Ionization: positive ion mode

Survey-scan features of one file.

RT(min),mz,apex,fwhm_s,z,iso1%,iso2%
1.31,684.496,2.0e5,9,-,-,-
1.31,669.334,2.0e5,9,-,-,-
1.31,665.861,1.6e5,4,-,-,-
1.31,652.601,1.5e5,9,-,-,-
1.31,675.262,1.4e5,9,-,-,-
1.31,655.636,1.3e5,9,-,-,-
1.32,671.573,1.9e7,9,1,50,19
1.32,663.453,1.4e7,9,1,46,11
1.32,685.435,7.8e6,9,1,46,-
1.32,666.617,2.6e6,9,1,46,17
1.32,688.574,5.0e5,9,-,-,-
1.32,678.476,3.3e5,9,-,-,-
1.32,691.660,3.1e5,9,1,53,23
1.32,656.581,3.0e5,9,-,-,-
1.32,653.282,2.7e5,9,3,80,-
1.32,690.573,2.5e5,9,-,-,-
1.32,659.524,1.9e5,9,-,-,-
1.32,675.630,1.7e5,9,1,41,-
1.32,660.309,1.7e5,9,-,-,-
1.32,675.550,1.6e5,9,1,38,48
1.32,676.871,1.5e5,9,-,-,-
1.32,678.868,1.3e5,9,1,55,-
1.34,669.557,6.8e5,9,-,-,-
1.34,679.430,5.7e5,9,1,40,-
1.34,664.631,3.3e5,9,-,-,-
1.34,694.717,3.1e5,9,-,-,-
1.34,680.632,2.9e5,9,-,-,-
1.34,680.479,2.4e5,9,-,-,-
1.34,688.448,2.4e5,9,-,-,-
1.34,689.644,2.3e5,9,1,69,-
1.34,658.611,1.8e5,9,-,-,-
1.34,672.633,1.8e5,9,-,-,-
1.34,695.467,1.7e5,9,-,-,-
1.34,670.450,1.4e5,9,1,44,-
1.34,661.579,1.3e5,9,-,-,-
1.34,695.389,1.3e5,9,1,35,-
1.34,688.413,1.3e5,9,-,-,-
1.35,688.550,8.6e5,9,-,-,-
1.35,655.381,7.1e5,9,-,-,-
1.35,661.537,6.8e5,9,-,-,-
1.35,666.481,6.7e5,9,-,-,-
1.35,682.597,2.0e5,9,-,-,-
1.35,672.621,2.0e5,9,-,-,-
1.35,657.365,1.7e5,9,-,-,-
1.35,678.648,1.7e5,9,-,-,-
1.35,651.554,1.4e5,9,-,-,-
1.35,693.452,1.3e5,9,-,-,-
1.35,658.511,1.3e5,9,-,-,-
1.35,697.525,1.2e5,9,-,-,-
1.38,746.285,8.5e7,9,1,32,-
1.38,703.572,1.5e6,9,-,-,-
1.38,726.559,1.4e6,9,-,-,-
1.38,721.474,9.3e5,9,-,-,-
1.38,742.571,7.9e5,9,-,-,-
1.38,716.444,5.6e5,9,1,39,-
1.38,749.295,5.1e5,9,-,-,-
1.38,743.432,4.1e5,9,1,47,32
1.38,705.131,2.8e5,9,1,55,64
1.38,744.588,2.6e5,9,-,-,-
1.38,740.461,2.5e5,9,-,-,-
1.38,709.448,2.2e5,9,-,-,-
1.38,717.638,1.7e5,9,-,-,-
1.38,705.540,1.6e5,9,-,-,-
1.38,706.677,1.6e5,9,-,-,-
1.38,707.495,1.6e5,9,-,-,-
1.38,741.599,1.5e5,9,-,-,-
1.38,701.523,1.4e5,9,-,-,-
1.38,738.460,1.3e5,9,-,-,-
1.38,736.575,1.2e5,9,-,-,-
1.40,736.540,5.7e5,9,1,53,-
1.40,711.538,3.3e5,9,-,-,-
1.40,703.627,3.1e5,9,-,-,-
1.40,719.578,3.0e5,9,2,48,-
1.40,727.459,2.6e5,9,1,35,-
1.40,747.490,2.6e5,9,1,55,-
1.40,742.453,1.9e5,9,-,-,-
1.40,701.608,1.3e5,9,-,-,-
1.41,734.097,4.0e5,9,-,-,-
1.41,736.487,4.0e5,9,-,-,-
1.41,715.583,3.5e5,9,1,43,-
1.41,732.665,3.4e5,9,-,-,-
1.41,705.582,3.0e5,9,-,-,-
1.41,712.644,2.7e5,9,-,-,-
1.41,746.635,2.0e5,9,-,-,-
1.41,727.660,1.6e5,9,-,-,-
1.41,748.583,1.5e5,9,-,-,-
1.41,716.653,1.3e5,9,-,-,-
1.41,706.066,1.2e5,9,-,-,-
1.42,725.556,3.1e6,9,-,-,-
1.42,718.570,2.5e5,9,-,-,-
1.42,739.574,1.7e5,9,-,-,-
1.42,737.449,1.4e5,9,-,-,-
1.43,722.480,3.6e5,9,-,-,-
1.43,730.324,3.1e5,9,1,40,-
1.43,740.235,2.8e5,9,-,-,-
1.43,746.170,1.8e5,9,3,81,-
1.43,710.396,1.7e5,9,-,-,-
1.43,721.506,1.4e5,4,-,-,-
1.44,745.630,5.1e5,9,-,-,-
1.44,746.375,4.4e5,9,1,38,-
1.44,741.481,1.5e5,9,-,-,-
1.44,735.100,1.5e5,9,-,-,-
1.44,718.292,1.2e5,9,3,78,-
1.45,717.598,3.7e5,9,-,-,-
1.45,739.662,2.1e5,9,-,-,-
1.45,713.568,1.8e5,9,-,-,-
1.45,700.410,1.8e5,9,-,-,-
1.45,746.400,1.6e5,9,-,-,-
1.45,726.399,1.4e5,9,-,-,-
1.45,745.591,1.4e5,9,-,-,-
1.45,744.620,1.4e5,9,-,-,-
1.45,717.541,1.3e5,9,1,74,-
1.47,748.291,4.2e6,9,-,-,-
1.47,749.507,1.7e6,9,-,-,-
1.47,725.509,7.9e5,9,-,-,-
1.47,720.588,6.2e5,9,-,-,-
1.47,740.675,3.8e5,9,1,63,23
1.47,746.598,2.9e5,9,1,41,-
1.47,724.490,1.7e5,9,-,-,-
1.47,706.538,1.6e5,9,-,-,-
1.47,709.557,1.4e5,9,-,-,-
1.47,744.269,1.4e5,9,-,-,-
1.47,746.421,1.3e5,9,-,-,-
1.48,718.254,6.8e5,9,1,32,-
1.48,732.269,3.7e5,9,-,-,-
1.48,730.354,3.3e5,9,1,26,-
1.48,742.533,2.2e5,9,1,51,-
1.48,719.538,1.7e5,9,1,70,-
1.48,728.518,1.4e5,9,-,-,-
1.48,703.661,1.4e5,6,-,-,-
1.48,707.363,1.2e5,7,-,-,-
1.49,701.409,2.0e6,9,1,46,-
1.49,738.659,2.8e5,9,-,-,-
1.49,726.658,1.5e5,9,-,-,-
1.49,729.638,1.4e5,9,-,-,-
1.49,717.676,1.4e5,9,-,-,-
1.50,734.569,1.4e6,9,1,44,-
1.50,726.512,3.4e5,9,-,-,-
1.50,732.550,2.8e5,9,-,-,-
1.50,722.509,2.3e5,9,-,-,-
1.50,716.540,2.2e5,9,-,-,-
1.50,745.496,2.0e5,9,-,-,-
1.50,705.674,1.9e5,9,-,-,-
1.51,727.566,5.4e5,9,-,-,-
1.51,740.553,3.7e5,9,1,25,-
1.51,702.323,3.7e5,9,-,-,-
1.51,721.595,2.9e5,9,-,-,-
1.51,711.630,1.5e5,9,-,-,-
1.51,718.604,1.2e5,9,-,-,-
1.55,792.705,1.3e6,9,-,-,-
1.56,765.576,6.7e6,9,-,-,-
1.56,782.282,1.7e6,9,-,-,-
1.56,799.678,1.5e6,9,-,-,-
1.56,759.645,1.1e6,9,-,-,-
1.56,788.679,9.1e5,9,-,-,-
1.57,760.301,4.6e6,9,1,31,-
1.57,794.497,6.4e5,6,-,-,-
1.59,784.241,4.2e6,9,-,-,-
1.59,757.554,1.1e6,9,-,-,-
1.59,761.587,9.9e5,9,-,-,-
1.59,771.512,7.3e5,9,-,-,-
1.60,777.326,6.5e6,9,-,-,-
1.61,775.319,2.5e8,9,-,-,-
1.61,768.267,4.3e7,9,-,-,-
1.61,764.573,1.1e7,9,-,-,-
1.61,792.346,8.1e6,9,-,-,-
1.61,795.726,1.4e6,9,-,-,-
1.61,782.720,1.4e6,9,-,-,-
1.61,750.510,9.0e5,9,-,-,-
1.61,756.324,8.2e5,7,-,-,-
1.61,783.288,5.9e5,5,-,-,-
1.62,787.602,5.7e6,9,-,-,-
1.62,785.661,2.2e6,9,1,48,-
1.62,789.618,1.0e6,9,-,-,-
1.63,773.661,1.8e6,9,-,-,-
1.63,771.647,1.6e6,9,-,-,-
1.63,766.689,1.3e6,9,-,-,-
1.63,769.707,8.2e5,9,-,-,-
1.63,776.276,8.2e5,9,-,-,-
1.63,758.384,5.8e5,7,-,-,-
1.64,774.392,3.6e6,4,-,-,-
1.64,763.311,3.2e6,9,-,-,-
1.64,796.395,1.9e6,9,-,-,-
1.64,799.307,1.6e6,9,-,-,-
1.64,780.706,1.5e6,9,1,58,-
1.66,772.300,2.7e6,9,1,34,-
1.66,781.554,2.6e6,9,-,-,-
1.66,788.610,2.3e6,9,-,-,-
1.66,787.675,2.2e6,9,-,-,-
1.66,785.244,1.4e6,9,-,-,-
1.66,797.661,1.3e6,9,1,57,-
1.67,774.222,4.2e6,9,-,-,-
1.67,782.563,2.6e6,9,1,40,-
1.67,766.579,2.2e6,9,-,-,-
1.67,763.604,2.2e6,9,-,-,-
1.67,796.201,2.0e6,9,-,-,-
1.67,774.664,1.0e6,8,-,-,-
1.68,791.343,2.3e7,9,-,-,-
1.68,756.549,2.1e6,9,-,-,-
1.68,793.349,1.4e6,9,-,-,-
1.68,753.585,8.1e5,9,-,-,-
1.72,805.359,4.3e6,9,-,-,-
1.72,847.756,2.0e6,9,-,-,-
1.72,811.676,1.9e6,9,-,-,-
1.72,806.566,1.8e6,9,-,-,-
1.72,815.651,1.5e6,9,-,-,-
1.72,801.554,1.4e6,9,1,50,-
1.72,825.559,1.3e6,9,-,-,-
1.72,824.329,1.3e6,9,-,-,-
1.72,809.652,1.2e6,9,-,-,-
1.72,817.664,9.9e5,9,-,-,-
1.72,812.611,8.6e5,9,-,-,-
1.72,806.507,7.7e5,9,-,-,-
1.72,827.653,6.1e5,9,-,-,-
1.72,806.317,5.7e5,9,1,39,-
1.72,826.772,4.3e5,9,-,-,-
1.72,830.370,3.8e5,9,1,31,-
1.72,812.380,3.7e5,9,-,-,-
1.72,812.353,2.1e5,3,-,-,-
1.72,837.517,2.0e5,9,-,-,-
1.72,827.568,1.9e5,9,-,-,-
1.72,826.225,1.7e5,9,-,-,-
1.73,844.739,2.0e6,9,-,-,-
1.73,809.740,1.6e6,9,-,-,-
1.73,831.680,8.3e5,9,-,-,-
1.73,838.692,7.6e5,9,-,-,-
1.73,810.319,4.8e5,9,-,-,-
1.73,846.700,4.4e5,9,-,-,-
1.73,836.355,4.2e5,9,-,-,-
1.73,800.412,3.8e5,9,-,-,-
1.74,849.694,1.2e6,9,-,-,-
1.74,832.365,4.6e5,9,-,-,-
1.74,807.365,2.8e5,9,-,-,-
1.74,832.491,1.9e5,9,-,-,-
1.74,849.446,1.2e5,9,-,-,-
1.75,835.666,1.8e6,9,1,46,-
1.75,847.405,1.4e6,9,1,38,-
1.75,811.754,1.2e6,9,-,-,-
1.75,826.563,6.5e5,9,-,-,-
1.75,812.394,4.8e5,9,-,-,-
1.75,807.510,4.6e5,9,-,-,-
1.75,814.506,3.6e5,9,-,-,-
1.75,804.654,3.3e5,9,-,-,-
1.75,802.405,2.7e5,9,-,-,-
1.75,806.646,2.5e5,9,-,-,-
1.75,848.239,2.3e5,9,-,-,-
1.75,805.412,1.9e5,9,-,-,-
1.75,816.278,1.9e5,9,-,-,-
1.75,840.791,1.8e5,9,-,-,-
1.76,848.768,3.5e6,9,1,36,-
1.76,838.782,1.3e6,9,-,-,-
1.76,837.689,1.3e6,9,-,-,-
1.76,842.671,6.0e5,9,-,-,-
1.76,813.632,5.1e5,9,-,-,-
1.76,816.387,4.5e5,9,-,-,-
1.76,818.384,2.4e5,9,-,-,-
1.76,822.596,1.9e5,9,-,-,-
1.78,818.669,5.0e5,9,-,-,-
1.78,833.585,2.6e5,9,-,-,-
1.78,839.569,1.4e5,9,-,-,-
1.79,846.278,1.1e7,9,-,-,-
1.79,825.693,3.9e6,9,1,55,-
1.79,820.737,3.2e6,9,1,57,-
1.79,801.691,3.0e6,9,1,55,16
1.79,841.723,3.0e6,9,1,65,-
1.79,815.706,3.0e6,9,-,-,-
1.79,824.767,2.6e6,9,1,56,-
1.79,824.555,2.6e6,9,-,-,-
1.79,814.695,2.3e6,9,-,-,-
1.79,800.680,1.7e6,9,-,-,-
1.79,843.681,1.6e6,9,-,-,-
1.79,840.711,1.4e6,9,-,-,-
1.79,810.276,1.1e6,9,1,32,-
1.79,816.655,8.3e5,9,-,-,-
1.79,810.654,7.0e5,9,-,-,-
1.79,831.731,6.1e5,9,-,-,-
1.79,801.635,6.1e5,9,1,53,-
1.79,848.285,5.4e5,9,-,-,-
1.79,809.474,5.1e5,9,-,-,-
1.79,832.685,4.3e5,9,1,35,-
1.79,819.375,3.9e5,9,1,63,-
1.79,847.676,3.8e5,9,1,43,-
1.79,836.611,3.7e5,9,1,44,-
1.79,803.557,2.4e5,9,-,-,-
1.79,816.510,2.1e5,9,-,-,-
1.79,826.269,1.8e5,9,-,-,-
1.79,843.477,1.5e5,9,-,-,-
1.79,833.240,1.4e5,9,-,-,-
1.80,812.272,4.0e7,9,1,34,12
1.80,822.753,4.8e6,9,1,55,-
1.80,834.349,4.3e6,9,-,-,-
1.80,810.593,3.6e6,9,1,34,-
1.80,828.711,3.2e6,9,-,-,-
1.80,836.768,2.5e6,9,-,-,-
1.80,810.752,2.3e6,9,-,-,-
1.80,834.753,2.0e6,9,1,59,-
1.80,803.346,1.9e6,9,-,-,-
1.80,822.481,1.1e6,9,1,61,17
1.80,832.737,9.3e5,9,1,47,-
1.80,807.568,8.2e5,9,-,-,-
1.80,800.554,7.8e5,9,-,-,-
1.80,817.713,6.6e5,9,-,-,-
1.80,839.785,6.0e5,9,-,-,-
1.80,817.884,4.9e5,9,1,73,-
1.80,821.527,3.8e5,9,-,-,-
1.80,822.537,3.6e5,9,-,-,-
1.80,800.311,2.3e5,9,-,-,-
1.80,830.565,2.1e5,9,-,-,-
1.80,825.441,1.8e5,9,-,-,-
1.81,818.722,1.5e6,9,1,53,-
1.81,842.539,8.4e5,9,1,51,46
1.81,821.665,5.8e5,9,-,-,-
1.81,840.514,5.0e5,9,-,-,-
1.81,825.333,4.4e5,9,-,-,-
1.81,828.366,3.1e5,9,-,-,-
1.81,807.642,2.9e5,9,-,-,-
1.81,828.298,2.6e5,9,-,-,-
1.81,819.671,1.8e5,9,-,-,-
1.81,808.369,1.6e5,9,-,-,-
1.81,811.547,1.4e5,9,-,-,-
1.82,845.694,8.4e5,9,-,-,-
1.82,804.549,5.9e5,9,1,57,-
1.82,804.705,4.2e5,9,-,-,-
1.82,833.472,1.5e5,9,-,-,-
1.82,815.449,1.5e5,9,1,55,-
1.82,832.240,1.4e5,9,-,-,-
1.83,841.667,1.1e6,9,-,-,-
1.83,829.667,1.1e6,9,-,-,-
1.83,845.742,9.5e5,9,-,-,-
1.83,810.476,3.1e5,9,1,44,-
1.83,823.540,1.9e5,9,-,-,-
1.83,834.648,1.7e5,8,-,-,-
1.83,813.496,1.3e5,4,-,-,-
1.83,812.485,1.3e5,9,-,-,-
1.85,816.710,1.7e6,9,-,-,-
1.85,839.513,4.7e5,9,-,-,-
1.85,810.394,2.0e5,9,-,-,-
1.85,825.635,1.6e5,9,-,-,-
1.88,866.725,1.0e6,9,-,-,-
1.88,887.741,3.2e5,9,-,-,-
1.88,858.512,2.2e5,9,-,-,-
1.88,865.289,2.0e5,9,-,-,-
1.89,892.830,8.1e5,9,-,-,-
1.89,882.335,7.2e5,9,1,42,-
1.89,887.789,4.7e5,9,-,-,-
1.89,881.697,4.4e5,9,1,71,-
1.89,896.470,3.5e5,9,-,-,-
1.89,860.355,2.7e5,9,-,-,-
1.89,866.244,2.3e5,9,-,-,-
1.89,865.527,2.1e5,7,-,-,-
1.89,851.653,1.9e5,9,-,-,-
1.91,871.712,2.6e6,9,1,55,-
1.91,857.751,2.4e6,9,-,-,-
1.91,856.254,1.1e6,9,-,-,-
1.91,895.279,7.1e5,9,-,-,-
1.91,869.547,7.0e5,9,-,-,-
1.91,882.514,5.4e5,9,-,-,-
1.91,874.219,4.5e5,9,-,-,-
1.91,854.482,2.4e5,9,-,-,-
1.91,869.349,2.3e5,9,-,-,-
1.91,860.518,1.8e5,9,-,-,-
1.92,878.729,3.9e6,9,-,-,-
1.92,875.708,2.5e6,9,-,-,-
1.92,896.769,2.4e6,9,-,-,-
1.92,874.697,1.4e6,9,-,-,-
1.92,857.697,1.3e6,9,-,-,-
1.92,894.754,9.4e5,9,-,-,-
1.92,888.803,7.8e5,9,1,65,-
1.92,875.430,6.2e5,9,-,-,-
1.92,864.290,5.0e5,9,-,-,-
1.92,893.625,2.8e5,9,-,-,-
1.93,852.713,3.6e6,9,-,-,-
1.93,882.759,3.3e6,9,-,-,-
1.93,897.728,1.8e6,9,-,-,-
1.93,863.788,1.4e6,9,-,-,-
1.93,884.718,4.5e5,9,-,-,-
1.93,862.510,1.4e5,6,-,-,-
1.94,865.724,9.9e5,9,-,-,-
1.94,874.198,5.6e5,9,-,-,-
1.94,854.673,3.0e5,9,-,-,-
1.94,893.753,2.9e5,9,-,-,-
1.94,898.469,2.3e5,9,-,-,-
1.94,879.683,2.1e5,9,-,-,-
1.94,895.633,2.0e5,8,-,-,-
1.95,867.544,1.8e6,9,1,88,-
1.95,850.700,1.3e6,9,-,-,-
1.95,887.667,2.8e5,9,1,63,-
1.95,873.292,2.8e5,9,-,-,-
1.95,871.234,1.8e5,9,-,-,-
1.97,873.694,2.2e6,9,-,-,-
1.97,865.669,1.0e6,9,1,50,-
1.97,890.817,9.8e5,9,-,-,-
1.97,886.786,8.8e5,9,-,-,-
1.97,875.404,2.0e5,4,-,-,-
1.98,868.261,6.4e6,9,-,-,-
1.98,876.317,5.6e6,9,1,16,-
1.98,854.727,4.3e6,9,-,-,-
1.98,875.787,3.5e6,9,-,-,-
1.98,869.696,2.7e6,9,-,-,-
1.98,855.682,1.1e6,9,-,-,-
